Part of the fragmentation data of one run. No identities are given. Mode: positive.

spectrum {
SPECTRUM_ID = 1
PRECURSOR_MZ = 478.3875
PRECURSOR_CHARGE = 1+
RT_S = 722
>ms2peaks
230.1920   5
237.2316   5
279.1406   7
297.3636   12
303.2934   8
322.2693   6
333.2190   7
343.1414   32
344.2104   8
349.2564   6
357.0908   23
358.2707   11
363.3743   7
365.1719   5
375.1562   10
390.3347   8
391.4072   28
393.0296   15
393.8996   15
397.1386   6
399.3547   5
418.3283   18
419.4111   16
421.3736   8
434.4875   6
436.5072   11
438.1814   5
442.2274   7
443.3206   11
444.2733   7
448.0471   9
460.2550   100
461.2453   83
462.9671   6
469.1964   6
470.1008   12
}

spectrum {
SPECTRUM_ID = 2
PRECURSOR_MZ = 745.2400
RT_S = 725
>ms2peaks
181.0239   10
185.0042   12
233.1539   10
253.0825   11
341.2377   12
357.2491   18
364.0858   10
409.3223   10
439.3364   10
499.1772   11
508.0599   13
512.3632   10
517.1769   15
531.7048   16
555.0987   15
608.8861   31
613.1397   11
615.2332   14
645.0215   11
659.7899   43
660.8213   53
667.3408   17
683.2599   21
685.3656   99
686.1749   13
687.1465   21
692.1490   14
700.6473   17
701.6635   16
703.0000   12
708.8790   24
709.5052   11
718.7198   11
726.9158   54
727.5433   100
728.4677   75
}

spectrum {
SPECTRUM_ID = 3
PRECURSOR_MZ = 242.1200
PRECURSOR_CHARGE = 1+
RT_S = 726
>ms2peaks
60.0018   2
81.0593   23
97.9917   7
123.0149   2
124.0396   10
133.9993   6
140.0799   6
144.8772   3
154.1204   4
165.1042   15
169.8891   7
172.1653   6
179.1351   3
180.9903   5
182.0087   64
183.1465   6
196.2085   11
197.1170   2
200.0233   30
206.1847   19
224.1156   100
225.0865   54
232.0004   5
}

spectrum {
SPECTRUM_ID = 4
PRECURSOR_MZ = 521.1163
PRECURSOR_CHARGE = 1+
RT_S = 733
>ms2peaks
206.9598   8
209.0789   3
222.9761   43
223.9529   3
224.9344   6
280.9795   100
282.9965   3
296.9665   41
298.9495   51
300.1264   2
357.0744   10
385.0975   3
435.9526   4
460.3788   2
461.2829   9
462.2754   2
463.1856   5
475.2738   3
477.1601   3
485.5284   5
489.0270   6
492.7725   2
502.9467   84
504.1899   14
505.1065   2
}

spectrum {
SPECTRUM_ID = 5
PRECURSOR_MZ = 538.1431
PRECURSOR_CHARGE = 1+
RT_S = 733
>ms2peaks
139.8769   64
145.1061   53
182.8488   55
186.1041   61
216.1070   56
238.2217   61
243.0172   55
281.0508   100
358.7022   56
417.0302   73
429.3145   62
465.4466   65
501.7681   62
524.3366   66
}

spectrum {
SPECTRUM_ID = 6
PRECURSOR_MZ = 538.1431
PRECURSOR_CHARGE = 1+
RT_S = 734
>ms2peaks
281.1117   4
299.7529   3
350.2055   2
366.2631   2
401.9232   3
402.8974   4
408.2668   4
423.1143   2
450.0720   3
452.9789   6
456.1325   3
474.7386   5
477.5250   5
478.2719   10
479.1313   6
480.2237   6
481.0017   4
493.3335   4
503.3736   3
504.4686   2
505.1077   4
519.4586   10
520.9194   100
521.8423   2
529.0815   6
530.0023   3
532.0223   2
}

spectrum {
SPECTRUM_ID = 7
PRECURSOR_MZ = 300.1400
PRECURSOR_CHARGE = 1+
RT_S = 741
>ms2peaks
88.0196   6
100.0557   10
106.1438   4
113.9945   20
116.0907   4
116.9653   3
123.1116   14
136.9986   2
154.1042   6
158.0868   6
167.9502   6
171.1595   4
179.9093   8
192.2459   6
200.1066   3
210.9843   3
214.9578   18
218.1190   7
221.1769   4
226.1818   11
238.2455   9
240.1802   16
241.1559   19
256.1940   12
258.1656   41
268.1038   5
270.2610   5
272.2062   6
275.0325   4
281.2278   7
282.1496   65
283.1987   100
}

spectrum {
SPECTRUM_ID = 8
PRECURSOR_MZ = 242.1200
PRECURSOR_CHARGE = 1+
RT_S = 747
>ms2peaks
83.0123   5
100.0814   5
128.0047   3
138.1112   6
142.0163   9
150.1344   2
151.9881   4
154.0606   14
156.0930   3
163.1598   4
165.1175   2
165.9617   3
168.1467   9
169.0768   25
171.1953   3
181.9886   67
183.0705   11
185.0622   6
195.1927   4
196.0689   13
197.2377   7
200.1601   14
206.1141   4
207.1564   3
214.0842   5
215.9770   3
224.1721   100
225.1609   34
239.2484   6
}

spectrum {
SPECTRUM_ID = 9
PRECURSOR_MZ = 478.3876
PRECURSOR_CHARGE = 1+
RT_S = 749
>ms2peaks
111.1528   7
123.1209   9
165.1344   6
191.0736   6
197.0476   6
241.0230   6
276.9432   14
297.2447   6
327.2881   8
335.1854   8
341.9045   10
343.1553   25
347.3489   10
349.3224   16
357.1824   15
359.1940   10
363.1390   8
390.4676   9
391.3480   20
393.0166   22
393.9719   15
397.2149   11
403.4166   9
404.2653   16
405.2094   7
418.3379   37
419.2080   31
420.3398   24
421.1526   10
432.4653   8
436.3622   6
442.2611   10
443.2222   10
460.2477   100
461.2784   69
467.7845   9
}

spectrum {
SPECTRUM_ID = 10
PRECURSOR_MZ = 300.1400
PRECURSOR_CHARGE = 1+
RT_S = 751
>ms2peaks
94.9509   2
107.8446   1
114.0968   3
123.0066   9
124.0491   2
127.0618   1
140.0289   2
156.9321   7
165.1355   2
168.0894   2
186.1024   2
194.1472   4
196.0697   8
197.1902   4
203.0495   3
212.1924   2
212.9968   4
218.0593   5
225.1946   4
228.2663   2
236.0990   2
240.3006   10
241.0929   3
244.1613   7
253.1817   5
254.1812   3
256.2431   4
264.2388   2
265.7705   2
269.3342   2
282.1772   43
283.1827   57
300.1393   100
}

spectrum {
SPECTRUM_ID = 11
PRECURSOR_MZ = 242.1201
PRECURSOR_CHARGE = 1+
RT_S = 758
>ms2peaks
81.0316   9
84.1172   8
112.0172   3
125.9947   4
138.0240   5
164.0078   2
168.1936   3
169.2038   7
171.0153   5
178.0358   6
181.1685   5
182.0937   67
183.1991   16
185.1483   3
194.0795   12
196.2306   12
199.0966   2
200.1285   6
201.0183   5
205.0973   6
210.9189   4
214.2172   24
224.2333   100
225.1624   22
}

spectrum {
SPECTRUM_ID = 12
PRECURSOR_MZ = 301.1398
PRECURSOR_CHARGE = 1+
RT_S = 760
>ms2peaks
108.0417   2
123.0831   2
127.1020   1
157.0213   2
159.0345   1
161.0863   2
164.9423   2
170.9467   1
179.1722   2
184.9769   1
187.0406   2
188.9023   2
197.0492   3
199.0137   1
213.1380   2
229.1376   2
238.0035   2
240.2589   43
241.1249   5
244.2117   1
245.0221   3
255.1654   1
264.1399   2
269.1648   2
283.0840   6
284.2380   4
301.1360   100
}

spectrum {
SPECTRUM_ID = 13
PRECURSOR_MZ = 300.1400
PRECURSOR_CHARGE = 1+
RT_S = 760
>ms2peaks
81.9918   4
82.9918   5
85.9870   3
96.9415   3
98.0766   7
111.0777   4
123.0478   4
132.0439   5
158.0187   8
167.1223   5
170.9700   6
181.0918   4
187.1906   7
189.0075   5
198.9035   2
212.0183   14
213.2228   9
215.0811   20
216.0669   5
226.2075   20
232.2673   2
240.0089   13
241.9790   6
254.1451   11
256.0721   9
257.7388   23
259.1030   10
265.2511   2
282.1348   41
283.1853   100
283.9777   5
}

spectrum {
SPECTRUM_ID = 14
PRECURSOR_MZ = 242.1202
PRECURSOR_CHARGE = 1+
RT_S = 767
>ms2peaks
72.0016   2
81.0030   5
108.1019   13
124.0715   2
125.8967   7
137.9184   9
154.1012   8
155.9946   9
157.8813   3
169.0922   19
175.0305   10
178.0842   4
180.1548   8
182.0505   53
183.1414   15
184.0444   11
185.1143   3
196.1822   13
197.1972   11
198.0075   3
199.8770   11
200.9916   2
206.0975   6
207.1357   12
214.1591   4
222.8945   10
224.0901   100
225.1228   53
226.1840   2
}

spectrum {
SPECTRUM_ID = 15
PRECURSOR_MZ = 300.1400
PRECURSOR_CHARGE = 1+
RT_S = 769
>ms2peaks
108.9630   22
109.9652   13
111.9325   3
114.0543   24
125.0241   5
138.0931   5
145.0159   3
158.1298   5
164.8771   10
169.0485   10
176.1318   2
179.0441   5
183.0694   37
184.9914   12
189.0796   10
193.0125   12
212.2138   22
222.1239   12
222.9908   2
226.2546   19
240.0312   29
241.0632   22
242.1082   32
245.1084   10
247.1575   4
254.1771   7
258.2996   28
264.1794   31
265.2439   11
268.3035   20
282.2695   99
283.1338   100
283.7859   5
286.7012   12
294.9857   3
298.0937   6
}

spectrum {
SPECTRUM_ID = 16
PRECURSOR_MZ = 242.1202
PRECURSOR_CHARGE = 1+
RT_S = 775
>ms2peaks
71.0840   4
74.1046   2
92.0159   3
96.1249   3
100.0106   2
108.0145   5
114.1332   5
121.0956   4
130.0676   4
134.1013   5
140.1588   11
142.0663   11
156.1728   3
166.0479   10
169.1327   6
177.1525   4
178.1927   2
182.0150   31
183.0158   8
184.0816   19
186.9623   5
196.2045   18
197.1625   7
198.8649   14
200.0862   39
201.2534   5
206.0848   22
207.2057   27
209.0609   10
212.0663   7
214.1998   16
224.2707   100
225.1356   56
233.0533   9
}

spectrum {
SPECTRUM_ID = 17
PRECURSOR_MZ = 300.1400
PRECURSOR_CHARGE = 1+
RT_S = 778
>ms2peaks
106.1314   9
110.1382   2
111.1525   8
112.0882   10
113.0719   3
123.9903   4
127.1521   3
152.1706   3
164.8806   3
168.0925   5
182.1014   9
186.2296   2
194.0463   13
199.0683   3
206.8807   17
209.1151   5
211.1611   2
223.2256   5
225.0892   12
236.2076   2
240.0798   24
240.8131   12
242.2311   4
258.0526   16
266.2299   3
268.2012   8
282.2033   83
283.1054   100
298.0806   5
}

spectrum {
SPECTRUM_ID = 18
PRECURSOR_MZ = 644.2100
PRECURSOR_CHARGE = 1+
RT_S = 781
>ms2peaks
223.0263   8
224.1993   6
225.1091   4
355.0970   13
356.0957   8
357.0290   27
371.1253   22
372.0734   16
373.1517   40
429.2459   3
445.1997   6
446.1698   11
447.0731   26
459.3579   5
542.5948   3
556.5815   3
559.0673   6
559.7331   2
578.2144   3
579.1428   5
582.6506   3
586.1845   3
594.0037   14
595.0532   100
598.7241   2
609.2607   20
611.0938   3
626.4897   6
627.4982   10
635.8041   3
}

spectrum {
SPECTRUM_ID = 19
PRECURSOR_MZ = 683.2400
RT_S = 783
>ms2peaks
218.0992   9
293.2476   9
333.0935   11
339.1917   16
343.2541   11
357.1609   15
371.0627   27
383.0969   11
387.2489   10
437.1387   10
460.9972   10
483.2338   10
511.0985   15
513.0950   9
535.4123   11
536.6138   11
547.1417   35
547.8994   17
553.2587   11
555.1825   10
562.0120   9
594.8606   17
597.9846   100
598.8990   29
612.6479   10
619.5788   10
623.2748   28
625.2211   35
633.5662   13
639.0831   15
644.3888   9
648.4154   12
664.7596   34
665.5771   53
666.4270   23
674.7407   11
}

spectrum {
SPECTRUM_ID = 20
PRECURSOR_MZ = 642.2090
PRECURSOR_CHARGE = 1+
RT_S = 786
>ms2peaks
131.0970   12
237.0795   53
281.0526   23
285.0098   26
328.8341   18
355.0692   100
394.2699   12
423.3591   12
427.8441   13
}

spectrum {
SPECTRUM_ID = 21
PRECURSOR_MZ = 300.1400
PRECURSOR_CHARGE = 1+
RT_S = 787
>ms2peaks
102.1214   5
111.0346   2
113.0947   3
139.1790   5
144.8360   7
166.2016   7
168.0362   17
183.8425   8
194.9590   5
199.1446   4
200.0131   3
206.9194   3
207.8665   5
208.7982   10
209.9376   3
212.2104   5
218.9659   16
225.1739   16
228.2639   5
240.0782   18
240.9494   3
242.1258   2
254.2067   9
258.0358   17
270.0950   4
282.3209   23
283.2151   100
284.1845   3
}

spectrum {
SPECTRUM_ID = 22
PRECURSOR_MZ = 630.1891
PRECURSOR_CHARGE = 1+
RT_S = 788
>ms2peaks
207.0321   6
223.0634   48
225.0425   18
266.9987   12
281.0507   37
285.0095   21
297.0831   3
299.0605   21
339.0343   2
341.0167   7
355.0692   100
359.0280   7
371.1004   6
}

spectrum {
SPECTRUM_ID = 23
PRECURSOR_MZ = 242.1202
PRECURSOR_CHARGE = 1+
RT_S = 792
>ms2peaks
97.0101   3
98.0513   4
106.0303   3
113.8567   6
121.0795   5
123.1383   5
129.0988   5
130.0993   4
136.1432   7
140.1689   12
140.8918   3
142.0173   5
144.1408   8
153.0108   7
154.1540   11
155.0068   8
168.9603   19
170.1380   7
178.0985   8
183.1592   5
183.9211   4
186.1631   6
195.2328   10
196.0109   6
197.0867   3
198.1660   5
201.1495   16
206.2386   24
212.0648   3
223.0412   8
224.1675   100
225.0215   60
}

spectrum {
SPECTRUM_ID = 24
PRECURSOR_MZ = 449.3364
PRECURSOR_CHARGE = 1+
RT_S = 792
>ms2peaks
95.0853   10
106.1345   9
109.1012   16
123.0804   11
196.0942   9
198.2173   9
249.9885   10
260.7126   10
274.8203   8
279.8685   7
324.1542   8
328.8336   100
330.8362   10
364.8051   9
}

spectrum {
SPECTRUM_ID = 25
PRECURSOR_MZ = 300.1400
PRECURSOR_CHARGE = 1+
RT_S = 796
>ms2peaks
123.9285   4
127.0866   13
136.0265   4
168.0810   34
174.9865   4
180.0236   6
185.1918   4
189.9923   3
192.2036   8
205.2301   3
212.2580   9
215.0822   9
217.7526   16
224.1142   8
225.0205   6
226.0578   4
236.1667   3
238.1140   3
240.2230   35
241.0863   19
243.1547   11
244.9978   33
256.2138   11
257.1059   25
257.9384   15
259.0822   7
262.0167   7
264.2737   9
265.2263   11
266.8573   17
271.3380   17
280.6927   7
282.2200   66
283.1782   100
283.8686   3
286.1877   4
}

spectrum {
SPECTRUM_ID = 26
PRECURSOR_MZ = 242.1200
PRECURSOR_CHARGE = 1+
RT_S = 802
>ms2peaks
70.0558   2
100.0750   6
121.0044   8
123.1350   4
133.9486   3
137.0902   5
168.0733   7
169.1751   19
170.1236   5
181.0016   10
182.0931   100
183.1915   22
183.8270   3
195.2375   2
196.1576   6
199.1835   3
207.0472   7
211.1296   2
214.1501   9
215.1016   5
219.0904   3
224.1633   81
225.2657   83
}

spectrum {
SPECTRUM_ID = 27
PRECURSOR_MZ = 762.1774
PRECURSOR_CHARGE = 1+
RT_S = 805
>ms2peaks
138.9550   13
147.0655   21
149.0446   59
171.9333   11
221.0843   28
225.0683   15
312.3189   12
328.8341   38
400.9836   29
451.5183   12
460.9479   20
534.9699   100
653.1032   16
677.0099   26
}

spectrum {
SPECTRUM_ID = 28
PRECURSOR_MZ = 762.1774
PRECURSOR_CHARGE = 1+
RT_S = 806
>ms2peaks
623.0169   2
677.0344   3
710.9471   42
724.9246   2
726.3752   23
727.0839   100
745.3820   3
}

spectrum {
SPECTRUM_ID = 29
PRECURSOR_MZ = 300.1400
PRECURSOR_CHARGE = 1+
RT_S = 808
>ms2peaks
104.0893   1
110.0201   1
112.9508   4
114.1091   4
119.0279   3
127.0836   4
144.9134   1
164.9293   2
167.1544   3
168.0778   1
173.0101   4
179.0558   5
179.9535   3
194.0856   2
197.0219   5
201.9225   2
211.0912   4
212.0711   5
214.7758   3
226.9972   2
236.2112   2
240.0093   17
241.0350   4
245.1174   3
254.1454   2
255.1215   2
258.1258   7
258.8533   3
264.2236   2
268.1523   2
272.2240   2
280.8941   2
282.1809   16
283.0652   25
284.1831   2
300.1429   100
}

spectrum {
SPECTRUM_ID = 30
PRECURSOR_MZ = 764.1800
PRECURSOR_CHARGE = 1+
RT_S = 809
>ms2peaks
97.9447   45
101.8971   40
111.1491   43
125.8356   44
201.1403   44
221.0894   44
317.8669   40
388.9421   50
406.6768   40
418.2161   43
455.8408   40
536.9740   100
687.2509   46
753.3626   45
}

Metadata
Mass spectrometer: LTQ Velos ETD
Run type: blank
Method: LC-MS/MS lipidomics, positive mode
Title: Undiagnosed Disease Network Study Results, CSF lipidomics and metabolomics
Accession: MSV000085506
